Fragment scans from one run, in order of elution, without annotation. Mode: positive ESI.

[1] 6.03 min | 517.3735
strong (>30%): 515.359 517.373
medium (5-30%): 125.097 317.213 472.183 491.813 499.360 514.339 515.294
weak (<5%): 105.070 146.054 215.079 227.200 235.134 259.114 277.110 311.255 333.198 399.295 457.327 481.336 500.367

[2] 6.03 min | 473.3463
strong (>30%): 471.330 473.346
medium (5-30%): 147.118 159.110 267.092
weak (<5%): 119.083 130.067 148.083 167.071 175.082 179.107 187.151 196.949 217.160 282.135 424.359 435.345 437.339 454.230 455.355 457.305 471.726

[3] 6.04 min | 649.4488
strong (>30%): 647.427 649.448
medium (5-30%): 99.048 121.102 159.072 213.117 214.147 231.118 306.117 335.169 342.710 353.148 367.298 369.109 392.221 401.237 465.725 497.252 629.439 646.425 647.360 647.747

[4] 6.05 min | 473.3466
strong (>30%): 471.331 473.349
medium (5-30%): 227.205 453.332 470.346
weak (<5%): 89.061 152.065 155.110 174.075 245.145 297.278 301.196 358.719 421.167 425.345 434.214 445.270 455.364 456.311 457.271 457.324 458.961

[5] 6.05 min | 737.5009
strong (>30%): 737.500
medium (5-30%): 733.438 735.438 735.480
weak (<5%): 89.062 173.087 383.202 413.230 429.193 449.269 466.084 547.329 551.321 571.314 639.357 645.093 711.816 723.388 733.393 733.488 734.419 734.454

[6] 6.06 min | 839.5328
strong (>30%): 839.532
weak (<5%): 89.062 184.074 213.153 221.143 227.205 228.204 351.299 415.231 437.253 460.207 577.372 651.527 805.542 835.426 835.486 835.537 835.588 836.474 836.582 837.507 837.556

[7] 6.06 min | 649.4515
strong (>30%): 649.448
medium (5-30%): 647.428
weak (<5%): 89.057 90.058 129.163 137.091 209.160 235.208 258.210 276.097 333.163 359.229 366.153 367.267 370.270 389.252 453.163 480.273 561.299 635.339 646.377 647.361

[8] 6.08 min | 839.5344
strong (>30%): 839.532
weak (<5%): 149.008 184.074 207.133 209.149 227.195 289.219 454.179 506.317 543.318 565.317 567.307 639.347 640.352 651.512 781.551 827.038 835.579 836.500 836.545 837.414 837.522

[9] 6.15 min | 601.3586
strong (>30%): 301.091 583.347
medium (5-30%): 97.029 103.040 109.029 127.038 169.050 187.060 205.071 227.201 241.071 259.080 283.079 302.093 319.104 320.105 565.343 584.351 585.347
weak (<5%): 199.060 599.341 599.406

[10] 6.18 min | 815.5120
strong (>30%): 815.512
medium (5-30%): 729.403
weak (<5%): 117.091 169.099 184.072 227.127 254.196 287.175 308.279 333.117 391.240 487.295 649.436 694.451 730.410 798.365 811.446 811.560 812.514 812.581 813.458 813.505

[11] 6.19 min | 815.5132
strong (>30%): 815.511
weak (<5%): 121.099 165.125 171.060 177.116 184.066 184.081 287.144 315.183 319.220 333.192 353.223 355.338 463.283 505.274 589.245 729.411 730.406 757.425 811.563 812.581 813.471

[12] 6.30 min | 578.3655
strong (>30%): 575.412 578.364
medium (5-30%): 89.060 133.087 177.110 575.361 575.871 576.417
weak (<5%): 80.056 85.101 144.076 166.095 188.107 221.134 243.156 254.148 333.193 415.253 461.268 567.366 567.871 568.376

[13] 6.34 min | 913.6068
strong (>30%): 913.607
weak (<5%): 909.660 910.661

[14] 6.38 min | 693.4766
strong (>30%): 693.477
weak (<5%): 690.530

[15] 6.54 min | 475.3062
strong (>30%): 473.345 475.306
medium (5-30%): 89.060 133.085 373.216
weak (<5%): 155.099 177.112 199.124 265.165 384.243 472.294 472.799

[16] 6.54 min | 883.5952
strong (>30%): 883.594
weak (<5%): 89.061 133.084 879.643 880.639 881.557 881.602

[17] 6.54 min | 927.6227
strong (>30%): 927.621
weak (<5%): 133.087 724.449 923.588 923.671 924.628 924.678 925.568 925.622

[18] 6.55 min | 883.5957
strong (>30%): 883.596
weak (<5%): 89.060 133.085 879.644 880.650 881.639

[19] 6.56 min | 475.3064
strong (>30%): 473.346 475.305
medium (5-30%): 89.059 373.214 472.296 472.798
weak (<5%): 133.085 177.112 188.100 221.139

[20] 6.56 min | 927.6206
strong (>30%): 927.622
weak (<5%): 89.060 133.085 681.418 923.668 924.670 925.526 925.675

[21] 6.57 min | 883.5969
strong (>30%): 883.596
weak (<5%): 133.086 879.646 880.643 881.577 881.661

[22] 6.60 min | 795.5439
strong (>30%): 795.544
weak (<5%): 791.594

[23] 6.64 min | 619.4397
strong (>30%): 619.440
weak (<5%): 540.007

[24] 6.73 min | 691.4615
strong (>30%): 691.461
weak (<5%): 89.061 184.069 227.127 232.133 245.138 255.234 463.250 675.454 687.431 687.939 688.442 688.502 688.944 689.485

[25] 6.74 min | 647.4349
strong (>30%): 647.435
weak (<5%): 89.060 241.072 419.225 643.915 644.419 644.489 644.906 645.447

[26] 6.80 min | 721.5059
strong (>30%): 721.506
weak (<5%): 89.060 133.084 177.114 184.070 213.224 245.136 391.245 537.490 570.392 661.418 718.425 718.480 719.448 719.492 719.560

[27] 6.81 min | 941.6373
strong (>30%): 941.636
weak (<5%): 177.109 937.592 937.679 938.545 938.691 939.616 939.689

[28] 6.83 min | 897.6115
strong (>30%): 897.611
weak (<5%): 184.075 588.339 893.611 893.657 894.664 895.587 895.669

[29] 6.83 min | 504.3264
strong (>30%): 501.376 504.328
medium (5-30%): 89.061 133.087 177.113 395.225 501.325 502.380
weak (<5%): 85.102 87.044 103.074 183.214 188.102 210.112 221.136 271.261 353.237 373.221 395.728 396.230 501.818 502.333

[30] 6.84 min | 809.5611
strong (>30%): 809.559
weak (<5%): 184.074 805.523 805.618 806.607 807.445 807.533

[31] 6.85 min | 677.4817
strong (>30%): 677.481
weak (<5%): 133.088 155.107 184.071 271.268 393.373 607.216 643.917 674.529 675.364 675.418 675.467

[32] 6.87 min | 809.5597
strong (>30%): 809.559
weak (<5%): 805.608 806.612 807.544

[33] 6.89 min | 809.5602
strong (>30%): 809.559
weak (<5%): 805.608

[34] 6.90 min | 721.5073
strong (>30%): 721.507
weak (<5%): 719.497

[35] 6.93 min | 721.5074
strong (>30%): 721.507
weak (<5%): 718.551

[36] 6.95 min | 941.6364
strong (>30%): 941.637
weak (<5%): 133.082 937.679 938.676 939.632

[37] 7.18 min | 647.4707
strong (>30%): 647.471
weak (<5%): 347.318 645.453

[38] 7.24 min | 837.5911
strong (>30%): 837.591
weak (<5%): 133.084 171.112 455.331 649.513 676.482 779.545 833.463 833.558 833.631 834.009 834.478 834.539 834.634 835.470 835.568

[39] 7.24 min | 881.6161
strong (>30%): 881.616
weak (<5%): 184.075 297.273 311.293 877.493 877.567 877.660 878.525 878.587 878.668 879.431 879.599 879.671

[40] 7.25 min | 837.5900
strong (>30%): 837.589
weak (<5%): 369.298 779.552 833.466 833.523 833.573 833.638 834.537 834.579 834.657 835.502 835.576

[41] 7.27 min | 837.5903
strong (>30%): 837.590
weak (<5%): 89.061 184.069 649.478 649.529 651.531 779.542 833.505 833.551 833.625 834.038 834.557 834.660 835.568

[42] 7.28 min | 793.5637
strong (>30%): 793.564
weak (<5%): 184.076 493.317 735.514 789.498 789.563 789.616 790.002 790.544 791.463 791.549 791.980

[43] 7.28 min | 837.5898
strong (>30%): 837.590
weak (<5%): 651.543 779.546 833.477 833.548 833.637 834.483 834.536 834.630 835.562

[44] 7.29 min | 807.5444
strong (>30%): 807.544
weak (<5%): 184.071 283.265 284.269 551.299 803.588 804.517 804.592 805.015 805.519 805.553

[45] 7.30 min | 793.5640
strong (>30%): 793.564
weak (<5%): 133.088 147.113 184.073 311.294 471.322 670.521 789.442 789.476 789.522 789.616 790.435 790.492 790.620 791.508 791.558

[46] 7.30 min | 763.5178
strong (>30%): 763.518
weak (<5%): 283.264 284.268 507.275 759.565 760.488 760.513 760.565 761.541

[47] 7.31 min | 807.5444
strong (>30%): 807.545
weak (<5%): 184.076 283.267 284.265 551.326 803.445 803.516 803.600 804.048 804.511 804.593 804.664 805.014 805.073 805.563 806.032

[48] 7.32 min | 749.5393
strong (>30%): 749.539
weak (<5%): 89.060 133.085 177.112 311.294 745.581 745.982 746.475 747.052 747.128 747.523

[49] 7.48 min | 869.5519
strong (>30%): 311.294 869.544
medium (5-30%): 312.298 867.065 867.569
weak (<5%): 89.060 117.093 133.086 144.078 155.098 177.111 221.141 243.152 265.163 309.190 313.301 377.213 727.402 865.586 865.617 866.601

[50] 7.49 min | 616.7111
strong (>30%): 311.295 613.424 614.430 616.711
medium (5-30%): 89.061 267.936 290.928 312.299 331.958 351.964 393.970 475.991 477.988 540.007 558.016 613.904 615.053
weak (<5%): 133.088 210.122 274.935 413.976 455.998

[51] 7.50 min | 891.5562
strong (>30%): 891.557
medium (5-30%): 311.295 889.075 889.584
weak (<5%): 87.044 89.060 133.083 177.115 312.298 323.227 377.219 749.423 749.925 833.574 858.552 859.052 859.557 877.508 880.562 887.556 887.613 889.157

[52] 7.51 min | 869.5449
strong (>30%): 869.545
medium (5-30%): 311.293 867.070 867.566
weak (<5%): 87.044 89.061 133.083 144.077 166.089 177.114 221.142 254.140 312.297 333.194 355.325 836.538 837.043 837.538 859.054 865.624 866.620 867.706

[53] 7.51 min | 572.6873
strong (>30%): 569.399 570.404 572.684
medium (5-30%): 177.113 311.294 312.299 569.880
weak (<5%): 89.059 133.088 144.081 155.100 166.091 188.109 210.119 221.141 232.128 254.142 365.248 421.242 570.678 570.884 571.034

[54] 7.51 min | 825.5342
strong (>30%): 311.295 823.039 823.545
medium (5-30%): 89.061 133.087 177.111 312.299 821.578
weak (<5%): 87.044 117.090 199.125 221.137 243.150 265.165 287.179 309.194 313.301 441.273 814.522 822.511 822.572

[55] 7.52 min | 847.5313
strong (>30%): 847.530
medium (5-30%): 311.295 845.055 845.553
weak (<5%): 89.061 133.086 177.113 221.138 232.131 265.160 312.300 377.209 397.237 449.325 705.897 814.530 815.028 825.524 836.539 843.572 844.080 844.531

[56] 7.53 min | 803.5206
strong (>30%): 311.295
medium (5-30%): 89.060 133.085 177.111 221.137 312.298 801.026 801.528
weak (<5%): 87.043 117.091 199.123 243.152 265.162 287.178 309.191 313.303 443.378 792.511 793.016 800.505

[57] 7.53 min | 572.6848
strong (>30%): 569.400 570.405 572.684
medium (5-30%): 311.294 569.877
weak (<5%): 89.061 133.085 166.093 188.099 312.297 570.688

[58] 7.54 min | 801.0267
strong (>30%): 311.294 801.027
medium (5-30%): 89.058 133.087 177.111 312.298 798.546 799.050
weak (<5%): 117.088 221.140 243.153 265.164 333.193 387.277 792.513 793.014

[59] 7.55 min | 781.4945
strong (>30%): 781.492
medium (5-30%): 311.295 779.015 779.518
weak (<5%): 89.060 133.085 177.111 199.125 221.139 243.152 265.167 309.191 312.298 313.301 573.347 639.358 770.499 777.557 778.491 778.545

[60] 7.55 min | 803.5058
strong (>30%): 803.505
medium (5-30%): 311.295 801.026 801.530
weak (<5%): 85.101 89.060 133.088 144.078 177.112 184.070 312.298 770.993 771.500 793.013

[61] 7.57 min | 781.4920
strong (>30%): 781.492
medium (5-30%): 311.294 779.013 779.517
weak (<5%): 89.058 133.085 177.113 210.116 312.297 313.296 748.486 770.506 771.006 777.544 778.539

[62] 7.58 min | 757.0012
strong (>30%): 311.295 757.002
medium (5-30%): 89.060 133.087 177.111 312.295 748.485
weak (<5%): 85.102 102.067 221.142 309.189 321.229 343.242 421.238 726.476 726.969 748.988 753.486 754.518 755.031

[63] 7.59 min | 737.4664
strong (>30%): 737.467
medium (5-30%): 311.295 734.989 735.490
weak (<5%): 89.060 133.086 177.114 221.138 312.299 726.476 726.982 733.514 733.533 734.457 734.534
